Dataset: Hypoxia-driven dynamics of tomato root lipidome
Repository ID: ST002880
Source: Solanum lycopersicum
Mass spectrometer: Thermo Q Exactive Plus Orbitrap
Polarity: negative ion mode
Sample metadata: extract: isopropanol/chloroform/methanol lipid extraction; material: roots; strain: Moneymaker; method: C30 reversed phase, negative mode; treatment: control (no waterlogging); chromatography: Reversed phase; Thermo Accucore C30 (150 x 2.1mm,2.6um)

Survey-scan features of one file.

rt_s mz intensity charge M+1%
1208 117.054 6.4e4 - -
1209 112.980 1.9e5 - -
1209 138.018 1.4e5 - -
1209 118.925 1.4e5 - -
1209 146.926 9.7e4 - -
1209 102.930 6.8e4 - -
1210 160.978 1.3e5 - -
1210 100.945 6.0e4 - -
1210 112.981 1.9e5 - -
1210 984.645 8.9e4 1 70
1211 112.946 1.6e5 - -
1211 103.039 1.4e5 - -
1211 114.988 1.3e5 - -
1212 938.655 1.1e5 1 49
1214 752.602 9.6e4 - -
1215 113.023 1.8e5 - -
1217 684.615 2.1e5 1 52
1218 113.987 4.9e5 - -
1219 112.980 1.6e5 - -
1219 127.039 5.8e4 - -
1221 146.922 9.6e4 - -
1222 116.920 5.3e5 - -
1222 113.925 2.4e5 - -
1222 158.990 9.5e4 - -
1223 112.945 1.7e5 - -
1223 112.980 1.9e5 - -
1223 113.024 1.0e5 - -
1226 113.925 4.1e5 - -
1226 113.023 2.4e5 - -
1226 896.638 6.4e4 - -
1226 810.592 4.3e5 1 61
1227 133.922 3.9e5 - -
1227 117.918 2.6e5 - -
1227 303.898 7.6e4 - -
1227 256.906 7.4e4 - -
1227 102.930 6.7e4 - -
1227 113.925 4.2e5 - -
1227 142.928 4.1e5 - -
1227 160.917 2.8e5 - -
1227 200.858 2.6e5 - -
1227 213.910 2.4e5 - -
1227 259.901 1.5e5 - -
1227 136.890 1.4e5 - -
1227 333.856 8.8e4 - -
1227 330.857 7.4e4 - -
1227 214.909 7.2e4 - -
1227 158.967 6.6e4 - -
1227 796.540 6.2e4 1 44
1227 158.981 5.9e4 - -
1228 900.670 6.5e4 1 62
1229 210.916 1.2e5 - -
1229 227.981 6.4e4 - -
1229 257.908 6.0e4 - -
1230 114.933 2.9e5 - -
1230 336.855 1.0e5 - -
1230 294.950 6.8e4 - -
1231 134.893 3.8e5 - -
1231 130.928 1.7e5 - -
1231 190.887 1.1e5 - -
1231 115.960 6.1e4 - -
1231 101.923 5.9e4 - -
1231 118.923 3.5e5 - -
1231 216.879 2.2e5 - -
1231 100.924 2.0e5 - -
1231 112.981 1.6e5 - -
1231 188.887 6.8e4 - -
1232 101.932 2.5e5 - -
1232 112.945 1.6e5 - -
1232 218.877 1.5e5 - -
1232 902.694 7.9e4 1 57
1232 160.934 7.1e4 - -
1232 115.915 6.2e4 - -
1233 220.877 2.5e5 - -
1233 219.878 2.5e5 - -
1233 160.891 8.8e4 - -
1233 115.916 6.5e4 - -
1233 184.889 6.4e4 - -
1234 222.878 4.1e5 - -
1234 134.920 1.0e5 - -
1234 334.854 7.6e4 - -
1234 180.972 6.6e4 - -
1234 248.960 1.7e5 - -
1234 118.935 1.0e5 - -
1234 197.962 7.2e4 - -
1234 187.888 7.1e4 - -
1234 158.981 6.3e4 - -
1234 236.930 5.9e4 - -
1235 149.936 3.4e5 - -
1235 100.924 2.1e5 - -
1235 112.946 1.9e5 - -
1235 112.980 1.8e5 - -
1235 221.878 1.7e5 - -
1235 224.880 1.6e5 - -
1235 156.894 8.7e4 - -
1235 158.968 6.6e4 - -
1235 100.945 6.3e4 - -
1235 115.879 6.2e4 - -
1235 127.039 6.2e4 - -
1236 912.670 2.1e5 1 60
1236 159.893 6.5e4 - -
